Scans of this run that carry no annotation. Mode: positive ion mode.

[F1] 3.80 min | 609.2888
Peak	M/Z	int [%]
1	99.0389	11
2	121.0669	9
3	121.0963	9
4	125.0892	16
5	139.1116	12
6	149.0554	14
7	215.1033	13
8	223.1259	11
9	226.1223	9
10	261.1082	9
11	267.1545	12
12	282.0934	9
13	287.1592	9
14	292.1218	11
15	293.1721	11
16	297.1217	9
17	337.1059	25
18	363.1731	12
19	365.1329	41
20	365.1896	17
21	427.3459	10
22	432.6917	10
23	483.7014	9
24	489.2098	11
25	490.2154	17
26	549.2214	15
27	549.2988	11
28	553.3201	10
29	576.3218	10
30	578.3509	9
31	606.3361	20
32	606.4027	28
33	607.2347	17
34	607.2898	26
35	607.3494	49
36	609.2858	100

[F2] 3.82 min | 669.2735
Peak	M/Z	int [%]
1	121.0944	3
2	125.0555	4
3	143.0991	3
4	159.0797	3
5	185.1307	4
6	195.1156	3
7	263.1267	4
8	275.0981	4
9	291.1906	4
10	304.0903	3
11	307.0104	3
12	313.1807	11
13	324.2346	3
14	337.0778	4
15	337.0999	3
16	337.1948	3
17	351.2485	3
18	365.1344	3
19	372.2332	3
20	395.2666	4
21	409.3315	4
22	416.2131	3
23	429.1950	5
24	536.4146	3
25	549.2323	11
26	550.2333	5
27	583.3195	3
28	609.2589	18
29	610.2501	9
30	666.3066	3
31	666.3362	4
32	666.3915	3
33	667.3241	16
34	667.3596	16
35	667.4290	5
36	669.2726	100

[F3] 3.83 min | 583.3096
Peak	M/Z	int [%]
1	149.0467	2
2	171.0934	4
3	195.1027	3
4	227.1285	3
5	241.1590	2
6	247.1237	2
7	267.1646	3
8	268.0453	2
9	277.1723	2
10	291.2246	2
11	307.0562	2
12	317.2125	3
13	337.1052	11
14	338.1139	4
15	356.1379	2
16	365.1959	2
17	385.2251	2
18	394.1485	2
19	395.1947	5
20	409.2181	3
21	422.1814	2
22	433.2130	2
23	455.9997	2
24	465.2338	2
25	469.1482	2
26	497.7497	2
27	527.3220	3
28	549.3306	3
29	549.3674	3
30	550.2115	2
31	562.3525	3
32	580.3540	11
33	581.2936	10
34	581.3304	10
35	581.3619	8
36	583.3074	100

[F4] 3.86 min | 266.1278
Peak	M/Z	int [%]
1	91.0192	18
2	95.0808	19
3	101.0547	22
4	127.1094	19
5	135.1100	18
6	140.1166	21
7	149.0155	26
8	153.0857	17
9	154.0018	100
10	163.0058	88
11	163.0703	16
12	172.9812	27
13	177.0993	29
14	182.0318	33
15	182.2342	21
16	183.0350	19
17	187.1557	17
18	191.0333	92
19	205.0369	32
20	208.9999	20
21	210.0685	80
22	219.0496	41
23	225.0655	19
24	229.0390	25
25	238.0998	42
26	238.9248	17
27	247.0987	27
28	249.1053	16
29	249.1800	34
30	250.1296	21
31	251.0833	19
32	253.0613	21
33	256.1470	17

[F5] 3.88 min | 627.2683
Peak	M/Z	int [%]
1	89.0469	5
2	139.0750	6
3	158.0945	5
4	227.1253	9
5	245.0683	17
6	246.1853	5
7	249.0642	6
8	252.1434	5
9	253.1517	6
10	263.0749	6
11	273.1683	6
12	315.2039	8
13	335.2186	5
14	347.2271	5
15	373.2211	5
16	377.1930	5
17	389.1666	5
18	398.0565	5
19	439.1695	12
20	440.1672	5
21	442.1786	5
22	453.1818	12
23	457.1755	7
24	458.1845	6
25	554.9984	6
26	560.0283	7
27	592.5531	5
28	624.0378	55
29	624.3082	6
30	624.3480	10
31	624.8648	6
32	625.0361	23
33	625.2447	18
34	625.3182	41
35	625.3802	9
36	627.2658	100

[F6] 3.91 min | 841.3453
Peak	M/Z	int [%]
1	81.0284	1
2	251.1816	2
3	272.2596	1
4	279.1642	1
5	280.1855	2
6	339.1930	3
7	367.2363	1
8	399.2099	1
9	421.1943	1
10	481.2318	1
11	529.4200	1
12	531.0468	1
13	541.2333	1
14	551.3373	1
15	555.6858	1
16	601.2548	1
17	601.3030	1
18	632.2750	1
19	661.2867	3
20	662.2985	1
21	663.2834	1
22	720.9524	1
23	721.3068	7
24	722.3074	2
25	781.3273	20
26	782.3265	4
27	783.3248	1
28	783.3574	1
29	801.8346	1
30	805.3673	1
31	825.4383	1
32	836.4009	1
33	837.4708	1
34	839.3221	1
35	839.4235	2
36	841.3461	100

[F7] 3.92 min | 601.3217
Peak	M/Z	int [%]
1	117.0867	18
2	175.1313	11
3	227.1254	7
4	233.1711	4
5	261.1107	8
6	337.1068	8
7	365.1414	7
8	395.2062	4
9	409.2160	7
10	410.2216	6
11	413.2162	14
12	415.2353	6
13	449.1844	4
14	583.3088	12
15	597.3260	4
16	598.3289	100
17	599.3287	34
18	599.4534	9

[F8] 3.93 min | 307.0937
Peak	M/Z	int [%]
1	97.0561	3
2	97.1017	2
3	109.0841	2
4	111.0666	2
5	117.0637	2
6	154.0597	2
7	179.0314	3
8	185.0898	2
9	189.1021	2
10	191.0152	2
11	192.0596	3
12	194.1282	2
13	205.0427	2
14	205.1552	2
15	215.0354	3
16	222.1074	3
17	227.1270	3
18	230.2408	2
19	236.0982	2
20	245.0670	3
21	245.1479	2
22	263.0838	6
23	267.0693	3
24	276.1472	2
25	281.0895	2
26	282.0962	2
27	288.1475	3
28	289.1429	2
29	293.1858	2
30	296.6815	3
31	299.6716	3
32	305.1723	6
33	305.2130	4
34	307.0951	100

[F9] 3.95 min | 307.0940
Peak	M/Z	int [%]
1	83.0789	8
2	95.0803	8
3	97.0903	9
4	140.1019	8
5	153.1582	10
6	165.0750	7
7	180.0734	13
8	184.1143	12
9	193.1364	6
10	198.1103	11
11	206.0506	9
12	217.0546	8
13	221.0685	8
14	222.1099	7
15	223.0267	7
16	223.1283	7
17	237.1119	8
18	241.0724	6
19	245.0738	15
20	245.1945	6
21	256.1117	10
22	261.0969	6
23	262.1779	10
24	263.0860	16
25	263.1982	8
26	267.1272	6
27	269.1598	6
28	271.1742	6
29	273.1886	7
30	275.0832	6
31	285.1801	6
32	288.1367	10
33	289.1716	11
34	301.1012	7
35	305.1833	7
36	307.0977	100

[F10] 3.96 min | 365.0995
Peak	M/Z	int [%]
1	89.0547	8
2	111.1137	8
3	125.0928	7
4	128.0758	7
5	153.0546	10
6	165.0797	9
7	167.0663	10
8	167.1023	9
9	181.0464	10
10	195.0774	9
11	233.1471	7
12	234.1088	8
13	243.1016	12
14	247.2018	6
15	249.1919	6
16	251.0325	9
17	259.1455	7
18	263.2129	10
19	265.0953	6
20	288.0957	7
21	299.1334	9
22	317.0973	7
23	320.1964	6
24	321.6594	9
25	327.1770	7
26	329.2196	7
27	339.2180	9
28	341.1913	7
29	345.1826	13
30	347.2372	7
31	349.1605	12
32	352.7081	10
33	363.1752	19
34	363.2124	9
35	363.2452	8
36	365.1029	100

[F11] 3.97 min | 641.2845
Peak	M/Z	int [%]
1	173.0964	5
2	209.0413	4
3	213.1103	6
4	227.1272	24
5	228.1323	3
6	245.0704	11
7	261.1362	3
8	263.0726	9
9	311.1852	3
10	317.0969	4
11	323.0447	4
12	324.2412	3
13	335.2209	4
14	357.0677	3
15	363.1801	3
16	366.9930	4
17	415.1649	7
18	438.2200	3
19	451.2333	4
20	453.1443	6
21	453.1792	31
22	454.1784	6
23	471.1898	20
24	472.1935	5
25	475.0497	4
26	518.1497	4
27	579.3262	3
28	605.3951	8
29	614.3293	3
30	625.3239	4
31	638.3624	7
32	638.3988	4
33	638.4396	4
34	639.3243	9
35	639.3622	11
36	641.2835	100

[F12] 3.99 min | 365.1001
Peak	M/Z	int [%]
1	105.0269	1
2	134.9800	1
3	147.0369	1
4	151.0374	1
5	177.1051	1
6	178.1090	1
7	180.9874	5
8	191.1495	1
9	195.0985	1
10	201.0480	1
11	211.0867	2
12	212.1741	1
13	219.2089	1
14	237.0503	2
15	237.1122	1
16	241.1352	1
17	243.1007	2
18	249.0993	1
19	255.0559	1
20	256.1132	1
21	257.0637	1
22	257.1866	1
23	265.1185	1
24	272.1803	1
25	276.2628	1
26	283.0190	1
27	283.1692	1
28	303.2023	1
29	311.1261	1
30	313.6758	1
31	321.6576	2
32	336.1244	1
33	347.1010	1
34	348.2174	1
35	363.2141	6
36	365.1001	100

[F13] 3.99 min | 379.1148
Peak	M/Z	int [%]
1	83.0813	4
2	89.0569	4
3	97.0967	5
4	119.0806	4
5	149.1465	4
6	151.1121	3
7	155.1046	4
8	164.1139	3
9	174.0954	4
10	193.1168	4
11	197.1307	5
12	197.1514	4
13	211.0750	4
14	223.0506	5
15	231.1372	4
16	234.1749	4
17	240.1284	3
18	250.0724	4
19	255.1550	5
20	279.1203	4
21	281.1343	5
22	291.1519	3
23	295.1929	5
24	297.1630	4
25	307.2046	4
26	315.1584	5
27	319.1840	4
28	322.0796	4
29	323.1359	4
30	323.1842	4
31	335.0639	3
32	361.2193	5
33	364.2099	3
34	377.1940	12
35	377.2357	12
36	379.1173	100

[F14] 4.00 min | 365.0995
Peak	M/Z	int [%]
1	107.0440	1
2	121.0640	1
3	123.1139	1
4	125.0520	1
5	125.0970	1
6	134.9812	2
7	149.0609	1
8	152.9951	7
9	153.0942	1
10	162.9782	3
11	163.0787	1
12	168.1339	1
13	180.9879	22
14	198.9995	4
15	202.0818	2
16	206.1297	1
17	207.1421	1
18	222.1305	1
19	231.1037	1
20	237.0517	9
21	255.0613	2
22	259.1556	2
23	268.1305	2
24	280.1618	1
25	282.1165	1
26	282.1689	2
27	289.1628	2
28	290.1212	2
29	293.1151	2
30	304.1262	1
31	326.1341	2
32	335.0637	1
33	363.1761	2
34	363.2135	4
35	363.2458	4
36	365.1009	100

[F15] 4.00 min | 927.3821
Peak	M/Z	int [%]
1	179.0868	1
2	181.0974	1
3	185.0930	1
4	195.1117	1
5	209.1326	1
6	299.1572	1
7	323.1992	1
8	338.2355	1
9	365.2117	2
10	373.1900	1
11	425.2370	2
12	437.1965	1
13	511.2473	1
14	555.2366	1
15	563.3212	1
16	611.2764	1
17	612.2904	1
18	644.2548	1
19	671.7297	1
20	687.2997	1
21	705.3820	1
22	712.4172	1
23	730.3734	1
24	747.3212	2
25	762.8588	1
26	807.3490	4
27	807.4365	1
28	808.3421	1
29	809.3693	1
30	829.8475	1
31	849.6341	1
32	867.3663	14
33	868.3642	9
34	869.3639	2
35	925.5302	1
36	927.3830	100

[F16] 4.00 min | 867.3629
Peak	M/Z	int [%]
1	131.0806	3
2	147.0773	3
3	165.0624	2
4	171.0989	3
5	207.1405	2
6	305.1899	4
7	311.1711	3
8	359.1996	2
9	387.1906	4
10	391.2201	4
11	403.1994	2
12	404.1772	3
13	417.2261	2
14	423.2831	3
15	473.5207	2
16	480.1453	4
17	486.2579	2
18	502.0514	2
19	508.2432	2
20	521.3427	2
21	525.1818	2
22	617.2830	3
23	621.0357	3
24	658.3594	3
25	687.2838	4
26	728.1816	2
27	783.8190	3
28	807.3391	16
29	808.3459	5
30	810.3553	2
31	826.3696	4
32	863.4607	3
33	863.5364	3
34	865.4619	5
35	865.5128	2
36	867.3632	100

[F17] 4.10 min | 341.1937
Peak	M/Z	int [%]
1	123.1122	3
2	148.0523	3
3	155.0073	3
4	155.0992	2
5	158.0569	3
6	163.0738	12
7	171.0892	3
8	175.1402	3
9	178.0814	4
10	185.0781	2
11	198.1120	2
12	199.1189	3
13	207.0607	3
14	229.0582	3
15	229.1231	3
16	238.9973	3
17	245.2147	2
18	268.0887	2
19	269.1322	4
20	279.2306	3
21	280.2102	2
22	285.1425	3
23	306.1209	2
24	317.1574	3
25	318.0483	2
26	318.1665	3
27	322.1726	3
28	323.2349	2
29	325.1943	3
30	332.6732	3
31	337.1525	2
32	339.1087	9
33	339.1414	3
34	339.2121	3
35	339.2541	8
36	341.1942	100

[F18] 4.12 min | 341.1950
Peak	M/Z	int [%]
1	98.0669	8
2	99.0758	9
3	101.0221	10
4	125.0924	7
5	144.1099	9
6	151.1063	8
7	154.9282	7
8	155.1012	10
9	160.9850	12
10	161.0540	9
11	163.0710	61
12	167.1068	11
13	167.1329	11
14	173.0860	7
15	177.1238	7
16	181.1595	7
17	189.1120	8
18	193.1148	9
19	203.0933	10
20	209.1134	10
21	211.1956	9
22	213.0473	7
23	216.1248	7
24	241.1310	10
25	251.2000	10
26	284.2214	7
27	296.1618	11
28	312.2524	7
29	317.1715	14
30	320.1524	9
31	323.2130	8
32	324.2538	8
33	325.1984	21
34	325.2393	9
35	339.2287	16
36	341.1922	100

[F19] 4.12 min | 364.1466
Peak	M/Z	int [%]
1	105.0283	26
2	109.0568	35
3	111.0471	32
4	113.9585	27
5	122.0524	26
6	123.0084	20
7	123.1191	29
8	136.9224	68
9	137.0959	54
10	163.0740	18
11	193.1209	24
12	195.0255	33
13	206.0773	21
14	208.9650	40
15	217.1284	23
16	221.1561	20
17	223.1342	20
18	227.1721	18
19	228.1427	24
20	249.1455	40
21	259.1383	38
22	273.1614	34
23	304.1622	18
24	304.2016	30
25	309.0462	20
26	323.1170	24
27	325.1118	21
28	327.2319	30
29	341.0876	22
30	341.1358	100
31	345.1842	18
32	348.2304	20
33	362.2076	54
34	364.1456	24

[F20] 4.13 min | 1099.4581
Peak	M/Z	int [%]
1	231.1749	1
2	245.1307	2
3	255.1587	1
4	417.2375	3
5	418.2480	2
6	477.2556	1
7	541.3290	1
8	564.2775	2
9	575.2916	1
10	622.0264	2
11	657.3433	2
12	664.3668	2
13	709.3495	3
14	739.3379	2
15	779.3348	1
16	799.3592	2
17	801.3670	1
18	807.8221	2
19	851.3443	2
20	859.3782	2
21	890.5975	2
22	907.9188	2
23	919.4069	3
24	959.4338	2
25	962.9227	1
26	979.4061	2
27	1001.4683	2
28	1012.7211	2
29	1039.4325	10
30	1040.4469	5
31	1041.4430	3
32	1081.6423	2
33	1085.0668	2
34	1087.1639	2
35	1096.5889	2
36	1099.4543	100

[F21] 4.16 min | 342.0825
Peak	M/Z	int [%]
1	105.0292	92
2	106.0326	5
3	149.0573	100
4	150.0613	10
5	163.0747	13
6	200.9815	5
7	212.9832	9
8	238.9980	20
9	265.0157	14
10	267.0142	5
11	281.0305	7
12	283.0255	94
13	284.0281	7
14	285.0280	12
15	340.1148	10
16	342.0832	17

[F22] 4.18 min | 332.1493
Peak	M/Z	int [%]
1	105.0287	7
2	149.0570	100
3	150.0602	12

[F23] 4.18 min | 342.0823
Peak	M/Z	int [%]
1	105.0293	89
2	149.0571	100
3	150.0611	13
4	163.0740	9
5	182.9722	4
6	200.9868	5
7	212.9849	6
8	220.9901	4
9	226.9816	6
10	238.9993	18
11	265.0148	17
12	281.0274	9
13	283.0264	87
14	284.0288	14
15	285.0270	11
16	340.1148	5
17	342.0834	15

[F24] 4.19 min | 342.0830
Peak	M/Z	int [%]
1	105.0294	92
2	106.0321	6
3	149.0572	100
4	150.0598	16
5	163.0726	13
6	194.9731	7
7	200.9827	5
8	212.9836	8
9	220.9898	5
10	237.0067	4
11	238.9993	23
12	265.0153	14
13	281.0315	10
14	283.0261	96
15	284.0284	16
16	285.0269	11
17	340.1145	9
18	342.0823	15

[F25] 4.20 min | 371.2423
Peak	M/Z	int [%]
1	83.0800	4
2	85.0199	4
3	95.0823	3
4	99.0391	3
5	105.0264	4
6	105.0653	3
7	113.0553	4
8	117.0713	5
9	125.0849	7
10	127.1069	30
11	128.1082	4
12	149.0584	16
13	184.0605	3
14	189.1109	31
15	191.1234	3
16	193.1176	4
17	195.0641	5
18	210.0517	4
19	227.0953	4
20	227.1246	5
21	243.2078	4
22	245.0688	4
23	263.0750	5
24	267.0614	4
25	275.1080	3
26	291.1893	5
27	301.0963	4
28	319.1039	7
29	327.9992	3
30	335.2245	5
31	337.2156	3
32	349.0035	4
33	361.1558	3
34	369.2657	8
35	369.3133	6
36	371.2437	100

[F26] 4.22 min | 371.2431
Peak	M/Z	int [%]
1	86.9542	8
2	97.0991	15
3	105.0290	6
4	109.0932	8
5	117.0683	7
6	125.0914	20
7	127.1074	16
8	128.1131	11
9	143.1025	11
10	149.0553	20
11	149.0889	5
12	171.0961	6
13	189.1189	17
14	190.1081	8
15	197.1508	6
16	209.1493	5
17	211.0567	8
18	214.9925	9
19	215.0486	7
20	215.1866	6
21	223.0645	6
22	225.1295	7
23	227.1236	11
24	229.1285	6
25	229.8633	6
26	235.1329	6
27	291.1654	6
28	297.1502	6
29	301.1685	6
30	305.2134	7
31	311.1583	7
32	319.1013	20
33	331.3088	6
34	360.0047	9
35	367.2650	5
36	371.2440	100

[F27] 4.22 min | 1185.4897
Peak	M/Z	int [%]
1	211.1105	1
2	223.1450	1
3	270.1363	1
4	297.1303	1
5	443.2582	3
6	541.2155	1
7	564.2996	1
8	580.4087	1
9	623.3041	1
10	722.1191	1
11	737.1506	1
12	795.2986	1
13	800.3883	1
14	826.3593	1
15	875.2534	1
16	887.3952	1
17	889.4438	1
18	915.2306	1
19	945.4208	2
20	945.4966	1
21	1005.4461	1
22	1006.4393	1
23	1050.8597	1
24	1065.4697	2
25	1066.4540	1
26	1067.4602	1
27	1072.5496	1
28	1125.3879	1
29	1125.4757	6
30	1126.4642	3
31	1127.4836	1
32	1148.2517	1
33	1160.4166	1
34	1181.5204	1
35	1183.6523	1
36	1185.4897	100

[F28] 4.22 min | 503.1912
Peak	M/Z	int [%]
1	99.0408	5
2	105.0285	7
3	149.0567	100
4	150.0603	6
5	193.0837	15
6	293.1039	7
7	337.1279	11
8	501.2789	5
9	501.3238	4

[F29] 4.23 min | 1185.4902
Peak	M/Z	int [%]
1	213.1236	1
2	277.1454	1
3	341.2268	1
4	383.2382	2
5	384.2332	1
6	451.1675	1
7	461.0753	1
8	482.2877	1
9	512.2914	1
10	527.3613	1
11	563.3092	2
12	623.3204	1
13	624.3243	1
14	630.3819	1
15	655.3858	1
16	769.7863	1
17	805.4193	1
18	825.3565	3
19	837.4216	1
20	885.3740	2
21	911.7682	1
22	936.7252	1
23	945.4100	2
24	977.4935	1
25	1005.4279	3
26	1006.4412	1
27	1065.4418	3
28	1066.4456	2
29	1068.4468	2
30	1125.4806	8
31	1126.4813	6
32	1127.4818	1
33	1181.5488	2
34	1182.0425	1
35	1183.0599	1
36	1185.4896	100

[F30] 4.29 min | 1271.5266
Peak	M/Z	int [%]
1	180.0918	1
2	216.0831	1
3	332.2171	1
4	357.1930	1
5	409.2357	1
6	447.2724	1
7	530.2951	2
8	612.8246	1
9	663.3069	1
10	712.3467	1
11	744.9318	1
12	765.7391	1
13	791.3740	1
14	795.3892	1
15	925.9677	1
16	947.8935	1
17	971.5559	1
18	1022.2814	1
19	1031.4360	1
20	1032.4564	2
21	1055.9991	1
22	1072.6089	1
23	1091.4468	3
24	1151.4768	3
25	1152.4829	2
26	1153.5195	1
27	1185.0602	1
28	1188.9996	1
29	1211.3966	1
30	1211.5066	7
31	1212.5049	5
32	1213.5050	3
33	1216.0518	1
34	1244.5320	1
35	1269.4327	1
36	1271.5261	100

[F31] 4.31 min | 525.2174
Peak	M/Z	int [%]
1	101.0566	3
2	117.0509	3
3	149.0555	3
4	163.1100	4
5	164.0845	4
6	167.1409	3
7	181.1571	2
8	191.0789	4
9	194.1567	2
10	211.1630	2
11	261.0874	2
12	261.1044	3
13	261.1882	2
14	271.2452	3
15	279.2329	2
16	280.2083	2
17	283.1368	3
18	305.1021	19
19	305.1866	3
20	313.1902	2
21	337.1032	4
22	371.2179	3
23	384.1734	5
24	403.1788	4
25	404.1744	2
26	473.3699	3
27	483.3117	2
28	485.2888	2
29	491.3565	3
30	498.0670	2
31	509.2653	2
32	522.3042	3
33	522.3436	4
34	523.1939	5
35	523.2999	6
36	525.2114	100

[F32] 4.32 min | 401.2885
Peak	M/Z	int [%]
1	81.0659	1
2	99.0757	1
3	123.0421	1
4	133.9639	2
5	143.0665	1
6	174.1613	1
7	175.0734	1
8	229.0720	2
9	246.0803	1
10	247.0865	1
11	247.1299	1
12	268.1254	1
13	271.0753	2
14	271.2069	1
15	272.2502	1
16	285.1377	1
17	289.1041	1
18	291.1589	1
19	303.1360	1
20	321.1348	2
21	322.2645	1
22	338.9858	1
23	345.1451	2
24	355.1237	1
25	363.1218	1
26	363.1783	2
27	366.9931	2
28	367.0290	1
29	371.1354	1
30	379.1470	1
31	380.3202	1
32	399.0768	4
33	399.2158	2
34	399.2368	1
35	399.3110	4
36	401.2875	100

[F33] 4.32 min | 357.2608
Peak	M/Z	int [%]
1	107.0437	2
2	113.0938	4
3	123.1178	2
4	139.1052	2
5	145.0160	2
6	155.1103	3
7	163.0694	5
8	175.1402	2
9	177.1614	2
10	194.1031	2
11	200.8923	2
12	208.0031	3
13	217.0856	2
14	217.1490	3
15	220.2255	2
16	233.1930	2
17	249.0586	3
18	255.2318	2
19	263.1219	3
20	263.2406	3
21	265.0756	3
22	294.0543	2
23	295.2281	2
24	303.1066	2
25	311.9968	2
26	312.1548	2
27	315.9819	2
28	317.1433	2
29	321.2449	3
30	324.0146	3
31	330.0920	2
32	330.2050	2
33	332.1488	3
34	347.1927	2
35	355.2793	13
36	357.2619	100

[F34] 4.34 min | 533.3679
Peak	M/Z	int [%]
1	89.0532	1
2	109.0671	1
3	109.0982	1
4	133.0846	1
5	135.0792	1
6	147.1199	1
7	165.1247	1
8	174.1021	1
9	202.1340	1
10	255.1148	1
11	275.1229	1
12	277.2125	1
13	284.2711	1
14	289.1839	1
15	291.2012	1
16	299.2233	1
17	304.1423	1
18	319.1975	1
19	327.2354	1
20	336.9561	1
21	337.1098	1
22	351.6917	1
23	355.2834	1
24	373.1492	1
25	373.2172	1
26	377.1836	1
27	384.1306	1
28	387.7294	1
29	411.1635	1
30	431.2597	1
31	460.2703	1
32	513.3620	1
33	531.2602	1
34	531.2986	2
35	531.3625	11
36	533.3672	100

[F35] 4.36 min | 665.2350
Peak	M/Z	int [%]
1	337.1043	87
2	338.1082	15
3	351.1212	100
4	352.1240	17
5	353.1282	4
6	663.4248	17

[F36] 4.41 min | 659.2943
Peak	M/Z	int [%]
1	155.1000	5
2	337.1047	14
3	345.1804	100
4	346.1803	19

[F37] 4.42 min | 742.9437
Peak	M/Z	int [%]
1	87.0427	14
2	89.0529	26
3	171.1035	23
4	227.1270	13
5	257.1165	14
6	259.1650	13
7	275.2003	14
8	292.0301	14
9	320.1766	13
10	337.0970	18
11	339.2125	12
12	384.2277	13
13	400.1430	12
14	409.2093	20
15	415.2335	14
16	417.2331	15
17	431.2232	13
18	433.2259	17
19	503.7214	17
20	520.7352	14
21	529.3229	18
22	539.3177	18
23	557.3439	14
24	563.7411	13
25	602.7377	14
26	627.4499	13
27	700.3972	13
28	727.4257	21
29	731.4589	13
30	739.4117	32
31	739.4586	22
32	740.3896	29
33	740.4286	70
34	740.9616	13
35	741.4278	42
36	742.9395	100

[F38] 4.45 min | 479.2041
Peak	M/Z	int [%]
1	111.0788	2
2	133.0825	2
3	135.1124	2
4	137.0619	2
5	139.0735	2
6	153.0919	2
7	164.1460	2
8	208.2095	2
9	221.1104	2
10	229.0771	2
11	245.1323	2
12	290.1265	2
13	291.1985	2
14	294.1469	2
15	295.0939	2
16	309.1351	2
17	311.1779	2
18	318.2514	2
19	331.1251	2
20	333.1727	2
21	333.2800	2
22	338.1451	2
23	343.1060	2
24	345.6931	2
25	347.1456	3
26	391.1916	2
27	398.2562	2
28	421.2391	2
29	424.2791	3
30	425.3471	2
31	459.7273	2
32	476.3160	2
33	477.2219	3
34	477.2699	5
35	477.3282	2
36	479.2039	100

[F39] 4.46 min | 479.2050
Peak	M/Z	int [%]
1	81.0655	1
2	117.0651	1
3	133.0850	3
4	149.0649	1
5	155.1035	2
6	161.1264	1
7	164.0783	2
8	165.0869	1
9	177.1146	4
10	217.1124	2
11	228.0955	1
12	229.1385	1
13	239.1650	1
14	255.1319	1
15	258.9765	1
16	261.1842	2
17	271.1023	1
18	321.1277	2
19	327.1969	2
20	335.1873	1
21	372.2095	2
22	380.3228	1
23	387.7146	1
24	396.2899	1
25	397.2238	1
26	411.2366	1
27	424.3343	2
28	437.2123	1
29	441.2916	2
30	443.1614	1
31	453.2480	1
32	457.0207	1
33	461.2842	1
34	462.2652	1
35	477.3248	8
36	479.2041	100

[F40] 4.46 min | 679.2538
Peak	M/Z	int [%]
1	337.1052	100
2	338.1090	18
3	365.1369	58
4	366.1403	16

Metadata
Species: Homo sapiens
Instrument: maXis
Clinical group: healthy
Material: skin
Title: DrugMetabolism
